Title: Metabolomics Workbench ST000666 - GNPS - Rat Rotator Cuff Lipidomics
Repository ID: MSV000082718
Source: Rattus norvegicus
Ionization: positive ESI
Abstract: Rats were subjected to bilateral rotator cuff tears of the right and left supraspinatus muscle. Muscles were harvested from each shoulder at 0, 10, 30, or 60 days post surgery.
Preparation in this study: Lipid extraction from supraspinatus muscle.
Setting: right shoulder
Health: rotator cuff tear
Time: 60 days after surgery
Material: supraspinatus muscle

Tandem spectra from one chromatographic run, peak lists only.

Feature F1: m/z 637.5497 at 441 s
strong (>30%): 285.243 313.273 523.471 637.555
medium (5-30%): 307.302 510.296 558.508
weak (<5%): 147.117 211.203 213.163 257.209 311.241 541.474 558.414

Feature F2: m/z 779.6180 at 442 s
strong (>30%): 387.290 388.294 392.293 393.296 638.559
medium (5-30%): 511.299 637.554 761.565
weak (<5%): 294.316 295.319 307.300 308.303 510.298 777.112

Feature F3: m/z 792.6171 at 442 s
strong (>30%): 184.074 651.539 790.623
medium (5-30%): 185.077 186.078 385.273 386.276 406.308
weak (<5%): 387.283 407.313 649.554 734.571 789.623 790.557

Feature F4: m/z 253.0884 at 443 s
strong (>30%): 59.064 116.969 195.036
medium (5-30%): 253.089
weak (<5%): 88.938 134.979 152.989

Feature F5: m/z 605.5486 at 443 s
strong (>30%): 264.270 548.539 605.550
medium (5-30%): 252.269 282.281 530.532
weak (<5%): 284.295 518.529 566.546

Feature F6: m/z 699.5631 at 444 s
strong (>30%): 624.602
medium (5-30%): 377.265 379.282 548.532 605.549 616.177 674.530 699.562
weak (<5%): 59.064 264.272 353.270 597.481 614.178 624.516

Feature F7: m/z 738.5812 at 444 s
strong (>30%): 624.603 738.584
medium (5-30%): 379.287 605.548 613.570 616.180 674.527 695.500 699.506 699.559
weak (<5%): 353.268 548.535 597.476 597.520

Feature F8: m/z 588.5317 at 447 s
strong (>30%): 549.487 588.531
medium (5-30%): 285.243 311.258 313.274 339.290 584.522
weak (<5%): 264.271 265.276 531.525 547.756 567.493 567.545 586.676

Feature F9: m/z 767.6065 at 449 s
strong (>30%): 361.274 362.277 406.308 407.311 626.556
medium (5-30%): 184.073 308.331 321.316 484.282 485.284 625.551 749.569
weak (<5%): 203.179 748.561

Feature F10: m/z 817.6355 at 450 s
strong (>30%): 784.580 817.638
medium (5-30%): 184.073 725.504 759.571
weak (<5%): 185.077 186.077 579.532 601.516 632.568 643.563 773.654

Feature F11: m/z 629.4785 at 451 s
strong (>30%): 313.273 355.069 575.501 610.182
medium (5-30%): 239.097 266.999 281.050 285.009 299.062 337.274 400.985 415.033 610.541 629.473

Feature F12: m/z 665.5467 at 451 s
strong (>30%): 313.274 609.394 617.513 634.536
medium (5-30%): 203.181 269.226 287.237 361.272 440.204 496.267 497.271 552.330 553.333 599.502

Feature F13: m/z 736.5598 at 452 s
strong (>30%): 665.464 689.511 725.550
medium (5-30%): 184.074 379.283 380.287 496.267 497.272 553.336 575.503 609.395 664.469 665.505 667.519

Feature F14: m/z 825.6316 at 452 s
strong (>30%): 184.074 799.666
medium (5-30%): 658.585 792.589 799.589
weak (<5%): 651.536 651.568 684.594 740.521 766.546 767.574 781.673 799.543

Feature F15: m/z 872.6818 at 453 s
strong (>30%): 799.665 814.630 825.651
medium (5-30%): 184.073 687.629 872.687
weak (<5%): 575.501 642.542 651.536 658.586 684.585 766.544 767.581 792.573

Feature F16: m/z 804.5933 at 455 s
strong (>30%): 721.505
medium (5-30%): 184.073 385.274 746.603
weak (<5%): 185.076 413.303 420.322 621.485 663.564 744.504 745.477 761.532

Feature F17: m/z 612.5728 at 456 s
strong (>30%): 495.265 577.509 607.389
medium (5-30%): 313.274 314.277 315.280 337.273 338.277 339.280 383.142 439.203 551.327 576.504 595.515

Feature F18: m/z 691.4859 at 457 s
strong (>30%): 685.433
medium (5-30%): 439.203 495.264 551.327
weak (<5%): 319.194 375.218 383.140 607.390 631.457 663.451

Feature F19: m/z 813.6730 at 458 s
strong (>30%): 184.073 802.621 813.673
medium (5-30%): 661.551 759.529
weak (<5%): 185.077 195.036 491.250 639.572 679.568 742.503 746.607 776.612 795.647

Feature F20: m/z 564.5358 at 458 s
strong (>30%): 264.268 429.372 562.558 564.534
medium (5-30%): 165.092 282.277
weak (<5%): 205.120 219.139 252.270 292.299 401.334 411.365 544.548 546.548

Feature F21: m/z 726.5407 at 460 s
strong (>30%): 313.274 704.558 726.550
medium (5-30%): 379.284 392.292 563.540 683.505 685.436
weak (<5%): 294.316 307.299 429.298 649.511 686.540 709.539

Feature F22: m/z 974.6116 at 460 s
strong (>30%): 726.547 780.586 974.615
medium (5-30%): 195.035 313.273 379.283 389.302 392.293 683.502 685.437 704.553
weak (<5%): 429.301 563.544 709.538

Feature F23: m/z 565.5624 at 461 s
strong (>30%): 339.289 563.499 565.562
medium (5-30%): 264.268 265.272 282.281 299.304 309.325 310.310 327.343 371.055 563.554
weak (<5%): 281.294 533.555

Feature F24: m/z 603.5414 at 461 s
strong (>30%): 339.289 563.504 565.564
medium (5-30%): 264.268 265.271 281.298 282.279 299.304 309.328 310.313 327.336 371.060 563.562
weak (<5%): 545.545

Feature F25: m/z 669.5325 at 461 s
strong (>30%): 496.270 603.521 608.396 664.454
medium (5-30%): 264.267 339.288 439.203 440.207 495.268 552.329 563.509 565.569 646.611 664.625

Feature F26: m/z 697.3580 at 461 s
strong (>30%): 496.267 552.330 603.525 608.396 664.456 669.546
medium (5-30%): 264.269 339.287 440.213 495.266 563.522 646.612 664.611 697.360

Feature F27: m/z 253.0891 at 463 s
strong (>30%): 59.064 116.968 195.036
weak (<5%): 88.938 134.979 152.989 253.090

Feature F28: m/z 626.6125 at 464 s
strong (>30%): 264.267 339.287 563.506 580.536 602.523 602.581 620.541 620.593
medium (5-30%): 313.279 338.274 562.560 591.522 598.552 620.509

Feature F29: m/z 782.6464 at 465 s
strong (>30%): 184.073 641.586
medium (5-30%): 264.269 379.284 599.503 602.586 620.597 676.548 717.577
weak (<5%): 389.304 390.309 391.312 604.600 659.523

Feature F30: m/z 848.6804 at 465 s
strong (>30%): 641.583 782.578 790.631
medium (5-30%): 184.073 602.589
weak (<5%): 264.267 390.307 575.502 604.599 620.597 707.591

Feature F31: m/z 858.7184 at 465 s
strong (>30%): 790.631 848.657
medium (5-30%): 184.074 575.500 641.585 782.567 782.599 782.650 800.634
weak (<5%): 551.505 707.601 799.522 800.661 848.777

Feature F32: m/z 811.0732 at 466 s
strong (>30%): 184.073 626.583 627.587 750.577 751.581
medium (5-30%): 616.177 617.180 630.618 669.578 792.672
weak (<5%): 264.268 629.610 808.088

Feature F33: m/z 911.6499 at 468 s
strong (>30%): 813.684 911.654
medium (5-30%): 871.679 871.741
weak (<5%): 184.074 554.327 762.542 762.574 792.557 819.530 819.652 819.689 852.577 853.648

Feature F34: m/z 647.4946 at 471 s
strong (>30%): 313.273 327.289 337.275 551.503 589.518 624.557
medium (5-30%): 647.493
weak (<5%): 263.235 325.274 339.292 586.542 607.516 607.539 629.610

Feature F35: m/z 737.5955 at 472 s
strong (>30%): 355.285 700.549
medium (5-30%): 427.285 623.501 667.521 696.652 737.604
weak (<5%): 59.064 293.227 311.239 577.519 662.574 683.527 696.573

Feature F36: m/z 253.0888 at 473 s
strong (>30%): 59.064 116.969 195.037
medium (5-30%): 253.089
weak (<5%): 88.938 134.979 152.988

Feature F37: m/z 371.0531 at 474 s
strong (>30%): 195.036 313.274
medium (5-30%): 329.006 371.054
weak (<5%): 116.967 159.015 184.854 239.238 257.249 268.950 295.005 310.997 312.284 353.042

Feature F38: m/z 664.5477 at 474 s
strong (>30%): 353.269 355.285 381.299 549.487 626.533 664.552
medium (5-30%): 327.255 367.284 369.298 383.313 521.457 577.516 647.548
weak (<5%): 629.542

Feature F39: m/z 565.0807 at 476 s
strong (>30%): 195.035 371.053 429.373
medium (5-30%): 165.091 310.996 329.007 565.082
weak (<5%): 177.090 191.107 205.124 268.950 353.042 369.889 429.321

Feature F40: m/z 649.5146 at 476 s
strong (>30%): 313.274 339.289 577.516 644.533 649.514
medium (5-30%): 387.286
weak (<5%): 311.251 312.290 609.509 627.559 631.603 631.626 644.420 644.630

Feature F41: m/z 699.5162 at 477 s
strong (>30%): 355.284 379.284 381.298 575.502 617.509 652.550
medium (5-30%): 263.237 264.270 353.269 407.313 547.468
weak (<5%): 239.237 634.613 635.523

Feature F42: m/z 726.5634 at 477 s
strong (>30%): 702.565 726.566
medium (5-30%): 355.284 381.300 405.300 407.315 429.301 597.486 617.510 625.522 652.550 685.535
weak (<5%): 409.332 575.501

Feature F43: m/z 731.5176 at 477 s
strong (>30%): 184.072 381.299 702.562 726.564 731.521
medium (5-30%): 339.289 340.294 355.285 407.312 429.297 455.314 597.487 625.514 685.535

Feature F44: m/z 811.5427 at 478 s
strong (>30%): 184.073 217.017 617.177 617.511 631.620 731.595 793.673
medium (5-30%): 262.253 613.609 628.596 702.566 726.566 731.526 752.587

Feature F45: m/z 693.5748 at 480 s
strong (>30%): 59.064 693.575
medium (5-30%): 633.475 686.201 688.198 688.586 691.547
weak (<5%): 321.210 393.299 394.303 653.551 671.561 676.552 686.569

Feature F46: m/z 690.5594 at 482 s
strong (>30%): 429.089 684.203
medium (5-30%): 341.015 355.069 359.028 673.479 684.520
weak (<5%): 221.085 225.042 239.094 299.063 393.300 599.504 683.521

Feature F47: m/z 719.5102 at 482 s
strong (>30%): 684.199 690.577 719.515
medium (5-30%): 59.063 321.211 339.220 355.069 359.030 393.297 429.086 585.487 659.491 673.472 684.524

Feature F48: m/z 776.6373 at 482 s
strong (>30%): 659.487 684.199 719.516 719.589 776.627
medium (5-30%): 184.073 321.211 339.221 385.270 392.290 503.377 599.506 690.565 690.601

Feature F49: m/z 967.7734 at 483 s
strong (>30%): 827.699 967.763
medium (5-30%): 184.073
weak (<5%): 59.064 686.615 764.588 823.666

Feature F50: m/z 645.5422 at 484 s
strong (>30%): 643.527 645.540
medium (5-30%): 269.227 287.237 341.305
weak (<5%): 189.163 203.179 259.241 361.273 627.532

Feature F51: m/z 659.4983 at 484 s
strong (>30%): 645.540 659.501
medium (5-30%): 269.226 287.237 341.304 643.522
weak (<5%): 203.179 361.271 627.535 644.538

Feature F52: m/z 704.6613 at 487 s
strong (>30%): 668.594 704.665
medium (5-30%): 59.064 367.322 629.547 664.589 668.517
weak (<5%): 337.275 339.293 365.303 407.315 628.600 647.558 650.640

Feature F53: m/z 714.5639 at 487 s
strong (>30%): 668.596 704.576 704.665 706.599 714.572
medium (5-30%): 311.236 367.319 369.300 547.478 629.550 664.577 668.531 697.578 706.650

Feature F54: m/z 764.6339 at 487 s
strong (>30%): 668.595 704.667 706.598 714.572
medium (5-30%): 184.074 282.278 369.300 467.370 491.370 603.533 623.504 668.540 697.574 704.580

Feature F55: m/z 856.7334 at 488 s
strong (>30%): 825.669
medium (5-30%): 642.602 766.603
weak (<5%): 184.074 195.035 641.608 684.598 764.609 764.640 765.589 780.661 796.545 824.673 838.702

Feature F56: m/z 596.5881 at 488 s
strong (>30%): 217.018 573.488
medium (5-30%): 411.045 561.527 573.534 578.587
weak (<5%): 266.296 284.306 337.277 343.212 411.025 411.313 573.402 579.527

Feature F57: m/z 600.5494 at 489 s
strong (>30%): 217.018 565.519 573.486
medium (5-30%): 299.259 313.272 327.290 341.306 411.045 561.535 578.586 579.555 583.541 596.600 600.549

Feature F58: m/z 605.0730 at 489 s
strong (>30%): 217.018 565.516
medium (5-30%): 299.255 313.272 327.291 341.307 411.045 561.520 573.485 578.573 578.601 596.604 600.508 600.557

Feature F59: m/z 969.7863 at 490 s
strong (>30%): 969.784
medium (5-30%): 264.270 630.617 648.628 810.681
weak (<5%): 59.063 252.270 282.279 384.386 618.616 632.633 828.694 966.705

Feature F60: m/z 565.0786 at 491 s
strong (>30%): 371.054
medium (5-30%): 195.035 310.993 329.007
weak (<5%): 116.971 226.905 268.950 353.044 565.071

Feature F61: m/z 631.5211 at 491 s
strong (>30%): 371.054 631.525
medium (5-30%): 195.036 264.269 265.271 329.006 565.080
weak (<5%): 237.078 268.948 293.216 310.996 353.039 369.911

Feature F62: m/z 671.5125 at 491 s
strong (>30%): 371.055 631.522 631.616 671.519
medium (5-30%): 195.037 264.270 265.272 329.010
weak (<5%): 268.952 310.998 353.040 369.881 565.079 653.577

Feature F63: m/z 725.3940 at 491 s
strong (>30%): 631.527 671.525 725.392
medium (5-30%): 371.055 631.619
weak (<5%): 264.265 265.270 329.011 333.359 351.365 611.476 643.525 653.632 665.002

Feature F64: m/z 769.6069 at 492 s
strong (>30%): 758.578
medium (5-30%): 184.073 339.290 628.535
weak (<5%): 59.064 367.323 369.337 392.294 395.351 420.324 489.359 577.519 617.587 728.588

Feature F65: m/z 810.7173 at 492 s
strong (>30%): 264.269 630.617 648.627
medium (5-30%): 184.073 252.269 618.616 632.632 769.597
weak (<5%): 282.279 384.383 616.173 669.614 758.579 808.115

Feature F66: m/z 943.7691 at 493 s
strong (>30%): 630.617 810.680 943.764
medium (5-30%): 264.270 618.616 632.632 648.627 810.602
weak (<5%): 59.063 184.073 252.269 282.280 384.382 669.608

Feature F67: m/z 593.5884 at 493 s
strong (>30%): 195.034 310.312 327.343
medium (5-30%): 59.066 309.321 309.341

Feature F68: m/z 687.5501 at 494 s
strong (>30%): 369.299 666.565 687.555
medium (5-30%): 311.295 379.284 393.298 407.316 561.486 575.501 589.518 599.504 630.616 648.628
weak (<5%): 631.557

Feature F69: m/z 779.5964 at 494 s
strong (>30%): 709.538 745.609 779.600
medium (5-30%): 687.555
weak (<5%): 183.066 184.072 429.289 489.359 599.498 604.542 621.482 666.566 707.287 745.516

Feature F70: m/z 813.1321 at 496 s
strong (>30%): 632.633 794.685
medium (5-30%): 264.268 614.621 650.640 793.596
weak (<5%): 282.279 355.285 551.500 616.174 617.552 628.548 652.532 793.648

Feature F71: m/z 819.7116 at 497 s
strong (>30%): 264.269 632.631 794.684 812.692 819.703
medium (5-30%): 184.073 185.076 186.077 614.622
weak (<5%): 282.278 616.635 650.643 761.587 812.619

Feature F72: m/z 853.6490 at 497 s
strong (>30%): 841.714 853.656
medium (5-30%): 184.073 654.611 778.609 794.581 837.682
weak (<5%): 782.614 783.577 818.694 850.948

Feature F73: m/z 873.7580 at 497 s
strong (>30%): 815.699 841.714 853.658
medium (5-30%): 184.073 794.579 837.678 873.751
weak (<5%): 576.502 654.614 778.606 783.558 797.682 823.707

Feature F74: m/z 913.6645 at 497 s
strong (>30%): 815.698 913.666
medium (5-30%): 841.716 853.660 873.752
weak (<5%): 184.073 556.342 600.505 615.415 794.576 797.684 837.676 854.590 895.732

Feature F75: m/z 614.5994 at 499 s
strong (>30%): 313.274 341.306 579.534
medium (5-30%): 597.544
weak (<5%): 239.237 264.269

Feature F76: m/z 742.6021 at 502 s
strong (>30%): 728.578 733.536
medium (5-30%): 383.315 455.314 623.504
weak (<5%): 184.074 409.333 421.327 423.344 627.527 660.521 692.587 711.549 725.582

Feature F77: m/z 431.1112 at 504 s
strong (>30%): 195.036 237.083 341.305 371.054
medium (5-30%): 116.969 329.005 431.112
weak (<5%): 134.979 165.093 184.854 268.950 310.995 313.276 353.047

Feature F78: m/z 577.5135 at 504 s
strong (>30%): 195.035 237.083 577.517
medium (5-30%): 341.302 371.054 431.369
weak (<5%): 265.254 268.954 293.225 310.996 329.007 430.380 431.110 431.314

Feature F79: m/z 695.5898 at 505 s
strong (>30%): 381.300 575.503 603.534 690.604
medium (5-30%): 59.064 341.307 383.317 389.308 407.314 409.332 580.539 655.563 673.574 680.587

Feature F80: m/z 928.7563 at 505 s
strong (>30%): 844.679 928.754
medium (5-30%): 184.073 599.502 600.503 601.510 613.480 630.480 631.483 754.600 893.721 911.725
weak (<5%): 491.372 629.473

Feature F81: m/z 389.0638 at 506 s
strong (>30%): 195.036
medium (5-30%): 116.968 339.290 371.054 389.065
weak (<5%): 134.979 152.989 329.007

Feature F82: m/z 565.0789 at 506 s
strong (>30%): 195.036 217.017 371.053
medium (5-30%): 310.996 329.007 411.046 565.081
weak (<5%): 268.948 353.045 369.890 411.396

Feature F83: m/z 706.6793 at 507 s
strong (>30%): 685.537 706.682
medium (5-30%): 59.063 407.315 409.332
weak (<5%): 379.284 429.299 435.346 573.487 575.504 597.486 601.517 629.550 689.572

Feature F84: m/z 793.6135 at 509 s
strong (>30%): 631.567 793.611
medium (5-30%): 197.080 339.289 367.320 630.614 666.607
weak (<5%): 341.306 365.305 493.391 494.391 648.629 652.538 729.563

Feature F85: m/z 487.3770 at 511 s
strong (>30%): 383.314
medium (5-30%): 427.353 428.364 428.421 445.363 487.379
weak (<5%): 165.090 189.089 203.106 411.403 427.010 428.271 428.444 445.017

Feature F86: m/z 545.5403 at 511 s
strong (>30%): 383.315 527.529 545.539
medium (5-30%): 165.093 427.360 428.364 428.425 445.021 445.365 487.373
weak (<5%): 250.996 383.349 427.006 487.408

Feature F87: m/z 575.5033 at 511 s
strong (>30%): 575.502
medium (5-30%): 383.317 527.527 545.539
weak (<5%): 239.235 263.237 313.274 428.368 428.427 445.367 487.376 545.404 545.457 573.688

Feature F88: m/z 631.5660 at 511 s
strong (>30%): 262.253 263.256 575.502
medium (5-30%): 250.253 264.268 265.271 280.263 281.268 527.529 545.538 601.608 613.607
weak (<5%): 251.256 383.316

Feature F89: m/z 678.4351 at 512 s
strong (>30%): 631.620
medium (5-30%): 262.253 263.256 575.502 613.609 631.493 631.563
weak (<5%): 250.254 264.269 280.267 281.267 545.548 601.607 618.185

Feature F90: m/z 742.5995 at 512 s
strong (>30%): 397.330 711.551 730.596 742.597
medium (5-30%): 383.317 409.331 623.500 625.518
weak (<5%): 311.236 457.328 469.329 601.517 713.575 725.571

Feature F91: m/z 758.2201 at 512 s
strong (>30%): 758.220
medium (5-30%): 281.051 397.330 429.088 503.107 711.552 730.597 742.596
weak (<5%): 184.073 221.084 299.061 341.018 355.069 415.035
